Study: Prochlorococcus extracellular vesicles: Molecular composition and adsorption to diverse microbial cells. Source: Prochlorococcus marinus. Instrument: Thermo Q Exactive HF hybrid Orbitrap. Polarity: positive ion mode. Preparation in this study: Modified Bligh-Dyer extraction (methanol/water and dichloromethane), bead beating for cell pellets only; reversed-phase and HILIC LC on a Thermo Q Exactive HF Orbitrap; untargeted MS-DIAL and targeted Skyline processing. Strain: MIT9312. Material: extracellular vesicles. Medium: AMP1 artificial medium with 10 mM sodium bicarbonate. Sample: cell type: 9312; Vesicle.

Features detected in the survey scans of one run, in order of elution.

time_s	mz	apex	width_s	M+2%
111	498.165	6.0e4	5	-
111	514.161	4.7e4	4	-
112	336.157	1.6e5	6	-
112	628.195	1.2e5	5	-
112	305.171	9.5e4	6	-
112	702.215	8.4e4	4	-
112	330.264	5.9e4	7	-
112	346.259	5.3e4	8	-
112	208.170	4.2e4	104	-
113	447.347	3.6e5	6	-
113	654.332	2.2e5	6	-
113	803.543	2.0e5	4	-
113	469.329	1.7e5	5	-
113	307.188	1.6e5	9	-
113	587.454	1.5e5	108	-
113	343.199	1.0e5	8	-
113	267.195	8.5e4	16	-
113	554.176	8.3e4	4	-
113	508.400	7.0e4	5	-
113	684.204	6.3e4	6	-
114	436.342	4.6e5	7	-
114	568.428	3.4e5	7	-
114	394.347	1.8e5	5	-
114	454.293	1.6e5	5	-
114	121.029	1.6e5	7	-
114	285.206	1.2e5	9	-
114	585.430	1.1e5	7	-
114	344.207	9.9e4	11	-
114	284.214	9.5e4	6	-
114	869.558	8.4e4	12	-
114	485.303	7.2e4	4	-
114	449.338	6.8e4	4	-
114	610.185	6.7e4	160	-
114	465.144	6.2e4	5	-
114	464.374	6.2e4	4	-
114	167.034	6.1e4	4	-
114	680.480	6.0e4	18	-
114	302.233	5.4e4	6	-
115	430.244	4.5e5	7	-
115	279.158	1.9e5	11	-
115	482.171	1.3e5	6	-
115	740.478	1.1e5	7	-
115	494.348	8.5e4	6	-
115	388.269	6.2e4	15	-
115	297.243	5.5e4	6	-
115	337.236	5.5e4	6	-
115	409.220	5.2e4	8	-
115	407.240	4.7e4	9	-
116	744.562	1.1e5	7	-
116	299.123	8.5e4	7	-
116	271.190	8.3e4	7	-
116	313.274	6.3e4	5	-
116	235.169	6.2e4	9	-
116	365.230	5.2e4	11	-
116	423.236	5.0e4	9	-
116	327.217	4.9e4	7	-
117	353.157	5.8e5	5	-
117	714.516	5.4e5	6	-
117	309.242	5.2e5	6	-
117	521.457	5.0e5	7	-
117	734.540	4.7e5	6	-
117	692.530	4.5e5	6	-
117	735.467	4.1e5	5	-
117	519.441	3.3e5	6	-
117	762.573	3.2e5	6	-
117	338.342	2.9e5	13	-
117	688.500	2.9e5	6	-
117	354.337	2.3e5	6	-
117	283.227	2.3e5	6	-
117	730.511	2.2e5	7	-
117	760.557	2.2e5	6	-
117	746.577	1.9e5	6	-
117	300.217	1.9e5	6	-
117	253.180	1.6e5	8	-
117	753.452	1.5e5	6	-
117	142.119	1.5e5	14	-
117	395.265	1.5e5	5	-
117	277.141	1.4e5	7	-
117	293.115	1.4e5	6	-
117	392.228	1.4e5	6	-
117	539.467	1.3e5	6	-
117	537.453	1.3e5	5	-
117	693.456	1.3e5	5	-
117	358.222	1.2e5	7	-
117	374.217	1.2e5	11	-
117	704.531	1.2e5	5	-
117	776.552	1.1e5	5	-
117	293.172	1.1e5	10	-
117	283.190	1.1e5	15	-
117	376.319	1.0e5	10	-
117	311.222	1.0e5	12	-
117	493.425	9.7e4	5	-
117	402.249	9.4e4	10	-
117	288.180	8.5e4	18	-
117	209.154	7.9e4	24	-
117	325.201	7.9e4	15	-
117	237.148	7.6e4	22	-
117	416.263	7.5e4	8	-
117	325.237	7.4e4	6	-
117	339.216	7.3e4	6	-
117	553.446	7.1e4	5	-
117	745.484	6.6e4	5	-
117	265.180	6.0e4	19	-
117	446.275	6.0e4	9	-
117	379.209	6.0e4	13	-
117	418.280	5.9e4	13	-
117	390.249	5.9e4	19	-
117	139.112	5.9e4	27	-
117	249.185	5.5e4	32	-
117	313.201	5.3e4	6	-
117	341.195	5.2e4	10	-
117	372.238	4.5e4	11	-
117	332.243	4.5e4	7	-
118	309.131	5.6e5	6	-
118	393.288	5.0e5	8	-
118	535.436	4.6e5	6	-
118	376.259	2.3e5	5	-
118	697.486	2.3e5	7	-
118	709.451	2.2e5	6	-
118	748.521	2.2e5	7	-
118	719.475	2.1e5	7	-
118	753.478	1.8e5	5	-
118	750.537	1.6e5	6	-
118	287.149	1.6e5	6	-
118	704.494	1.4e5	5	-
118	332.207	1.4e5	17	-
118	269.211	1.3e5	8	-
118	336.326	1.1e5	10	-
118	351.215	1.1e5	11	-
118	309.205	1.0e5	10	-
118	360.238	1.0e5	16	-
118	323.183	1.0e5	16	-
118	269.175	9.4e4	21	-
118	376.233	9.3e4	15	-
118	699.505	9.0e4	4	-
118	281.175	8.7e4	12	-
118	755.491	8.3e4	5	-
118	711.465	8.3e4	4	-
118	362.217	8.3e4	13	-
118	352.321	8.2e4	11	-
118	374.254	8.1e4	16	-
118	299.185	8.0e4	13	-
118	236.165	8.0e4	13	-
118	314.196	7.8e4	10	-
118	257.175	7.7e4	7	-
118	555.318	7.6e4	18	-
118	365.194	7.4e4	17	-
118	321.167	7.2e4	14	-
118	746.505	7.1e4	4	-
118	378.212	7.1e4	4	-
118	316.176	7.0e4	7	-
118	193.159	6.9e4	5	-
118	533.420	6.9e4	5	-
118	418.244	6.7e4	6	-
118	237.185	6.7e4	15	-
118	420.259	6.6e4	8	-
118	297.206	6.6e4	8	-
118	221.154	6.4e4	9	-
118	397.184	6.3e4	6	-
118	362.254	6.1e4	9	-
118	552.463	6.1e4	4	-
118	330.191	6.1e4	14	-
118	297.169	6.1e4	14	-
118	367.210	5.9e4	9	-
118	443.220	5.7e4	9	-
118	381.189	5.4e4	16	-
118	337.162	5.4e4	19	-
118	170.117	5.3e4	55	-
118	381.226	5.2e4	14	-
118	135.117	5.0e4	11	-
118	271.154	4.9e4	12	-
118	434.275	4.8e4	11	-
118	223.169	4.7e4	8	-
118	395.204	4.4e4	8	-
118	169.980	4.2e4	14	-
119	239.164	9.4e4	15	-
119	388.233	8.0e4	10	-
119	404.265	7.3e4	12	-
119	318.228	5.1e4	8	-
119	344.243	2.2e5	7	-
119	415.211	8.7e4	16	-
119	297.131	5.6e4	7	-
119	337.199	5.4e4	14	-
120	316.321	2.3e5	13	-
120	330.227	1.7e5	9	-
120	292.175	6.1e4	15	-
120	339.179	5.7e4	15	-
122	448.233	5.5e5	6	-
122	425.136	5.2e5	6	-
122	485.359	3.8e5	6	-
122	432.238	3.6e5	7	-
122	258.170	3.5e5	6	-
122	302.196	3.3e5	11	-
122	265.141	3.0e5	6	-
122	409.162	2.9e5	6	-
122	105.070	2.5e5	7	-
122	265.196	2.2e5	6	-
122	445.233	2.0e5	6	-
122	195.138	1.9e5	13	-
122	263.125	1.8e5	6	-
122	332.171	1.6e5	7	-
122	267.122	1.6e5	6	-
122	304.212	1.5e5	8	-
122	179.143	1.3e5	5	-
122	223.133	1.2e5	10	-
122	300.181	1.2e5	8	-
122	121.101	1.1e5	23	-
122	123.117	9.4e4	21	-
122	121.065	8.2e4	4	-
122	311.184	7.8e4	27	-
122	225.148	7.3e4	16	-
122	251.164	7.2e4	22	-
122	307.151	7.2e4	10	-
122	119.086	6.5e4	22	-
122	125.096	6.4e4	39	-
122	244.154	6.2e4	9	-
122	281.115	5.8e4	4	-
122	353.194	5.1e4	8	-
122	195.102	4.4e4	10	-
122	241.144	2.4e5	7	-
122	260.186	1.8e5	6	-
122	111.081	1.5e5	19	-
122	197.154	1.0e5	7	-
122	207.138	8.6e4	11	-
122	286.201	7.7e4	10	-
122	216.085	6.5e4	5	-
122	323.147	5.2e4	17	-
122	364.233	5.1e4	14	-
123	261.110	1.9e5	5	-
123	245.175	1.2e5	6	-
123	271.178	9.5e4	7	-
123	295.189	7.6e4	16	-
123	239.128	7.2e4	13	-
123	425.157	5.9e4	11	-
123	208.181	4.3e4	10	-
124	109.102	1.6e5	18	-
124	192.138	1.3e5	9	-
124	324.202	1.1e5	6	-
124	292.202	9.4e4	5	-
124	163.076	6.3e4	38	-
124	247.165	6.2e4	5	-
125	253.105	1.5e5	7	-
125	95.086	9.6e4	34	-
125	169.122	8.8e4	12	-
125	107.086	5.8e4	29	-
125	109.065	5.7e4	9	-
125	141.078	4.6e4	16	-
126	360.202	5.5e5	8	-
126	280.176	5.0e5	6	-
126	263.149	3.3e5	5	-
126	285.131	3.1e5	7	-
126	251.125	1.8e5	11	-
126	246.170	1.3e5	9	-
126	227.128	1.2e5	13	-
126	239.089	9.7e4	6	-
126	193.123	8.4e4	16	-
126	320.207	7.7e4	14	-
126	309.168	7.6e4	24	-
126	183.138	6.1e4	9	-
126	187.127	6.1e4	6	-
126	301.105	5.7e4	7	-
126	188.958	5.2e4	32	-
126	354.051	4.5e4	14	-
126	315.179	4.0e4	7	-
127	241.105	3.4e5	5	-
127	419.170	2.4e5	9	-
127	236.149	2.3e5	5	-
127	441.152	2.1e5	9	-
127	219.123	1.6e5	5	-
127	401.160	1.5e5	9	-
127	229.144	1.5e5	8	-
127	283.117	1.5e5	12	-
127	211.133	1.4e5	17	-
127	346.223	1.2e5	19	-
127	286.165	9.6e4	7	-
127	436.197	9.3e4	7	-
127	207.159	9.0e4	4	-
127	325.162	7.9e4	16	-
127	262.165	7.8e4	12	-
127	290.196	7.2e4	7	-
127	311.147	6.9e4	16	-
127	295.152	6.9e4	27	-
127	477.231	6.8e4	6	-
127	880.598	6.2e4	5	-
127	306.191	6.0e4	12	-
127	137.133	5.9e4	4	-
127	165.128	5.8e4	8	-
127	249.110	4.3e4	5	-
127	537.167	4.1e4	7	-
128	169.086	2.0e5	7	-
128	225.196	1.9e5	10	-
128	419.189	1.6e5	6	-
128	359.167	1.2e5	7	-
128	435.163	8.2e4	6	-
128	428.249	6.1e4	4	-
128	878.583	5.5e4	6	-
128	372.223	5.5e4	5	-
128	236.165	5.2e4	7	-
128	417.209	4.8e4	6	-
128	132.081	4.2e4	17	-
128	264.159	3.9e4	13	-
128	165.071	3.9e4	9	-
129	233.079	1.7e5	6	-
129	185.115	1.3e5	5	-
129	414.233	1.2e5	6	-
129	361.184	9.1e4	7	-
129	623.250	8.5e4	8	-
129	352.197	7.2e4	5	-
129	357.152	5.6e4	4	-
129	149.060	5.6e4	4	-
129	441.132	4.9e4	8	-
129	209.117	4.8e4	13	-
130	345.152	3.1e5	6	-
130	251.185	2.9e5	6	-
130	163.133	2.9e5	7	-
130	361.126	1.8e5	6	-
130	97.065	1.1e5	21	-
130	340.197	9.1e4	5	-
130	398.239	8.4e4	6	-
130	328.197	5.6e4	4	-
130	303.141	5.4e4	4	-
130	220.133	5.2e4	6	-
130	354.212	4.9e4	4	-
131	123.081	2.7e5	11	-
131	365.301	2.4e5	9	-
131	273.167	2.3e5	9	-
131	403.194	2.0e5	8	-
131	269.136	1.5e5	8	-
131	271.115	1.5e5	6	-
131	368.228	1.3e5	7	-
131	267.158	9.7e4	23	-
131	329.121	9.5e4	5	-
131	287.147	9.4e4	9	-
131	290.160	9.3e4	13	-
131	284.171	8.6e4	5	-
131	255.120	7.6e4	7	-
131	287.089	7.1e4	5	-
131	278.160	6.4e4	11	-
131	442.265	6.3e4	5	-
131	324.166	6.0e4	4	-
131	322.186	5.8e4	4	-
131	199.132	5.6e4	10	-
131	227.164	5.6e4	7	-
131	101.060	4.5e4	9	-
131	334.186	4.4e4	4	-
131	265.105	4.2e4	12	-
131	403.174	4.2e4	6	-
132	329.157	3.9e5	8	-
132	345.132	1.7e5	8	-
132	384.223	1.0e5	7	-
132	197.117	9.9e4	12	-
132	343.173	9.9e4	9	-
132	336.202	9.7e4	9	-
132	341.157	9.3e4	7	-
132	352.233	7.9e4	6	-
132	183.102	7.8e4	27	-
132	223.154	6.1e4	4	-
132	249.149	5.9e4	5	-
132	115.076	5.7e4	19	-
132	345.188	5.6e4	6	-
132	380.228	5.4e4	7	-
132	91.030	4.1e4	25	-
133	313.162	1.6e5	7	-
133	186.113	1.4e5	5	-
133	240.144	1.0e5	7	-
133	222.149	9.1e4	9	-
133	234.134	8.8e4	8	-
133	281.136	7.5e4	27	-
133	200.165	6.7e4	10	-
133	181.014	5.5e4	36	-
133	276.181	5.2e4	23	-
133	232.154	4.9e4	16	-
134	516.302	7.8e4	5	-
134	344.316	5.6e4	5	-
134	330.228	5.0e4	5	-
134	327.178	4.9e4	26	-
134	198.149	4.4e4	13	-
134	182.173	4.2e4	24	-
134	154.086	3.9e4	10	-
135	216.196	4.2e5	7	-
135	198.185	1.6e5	11	-
135	193.002	1.3e5	167	-
135	253.141	1.1e5	11	-
135	304.285	7.7e4	13	-
135	436.152	7.1e4	41	-
135	387.199	6.8e4	7	-
135	293.136	6.7e4	19	-
135	155.106	6.6e4	20	-
135	296.918	5.3e4	20	-
135	208.939	5.0e4	18	-
135	237.110	4.8e4	9	-
135	339.345	4.8e4	26	-
135	259.153	4.6e4	9	-
135	335.869	4.5e4	9	-
135	213.147	4.4e4	7	-
135	89.080	4.1e4	28	-
135	200.968	3.9e4	11	-
135	140.959	3.9e4	7	-
136	168.946	4.2e5	27	-
136	234.918	4.2e5	25	-
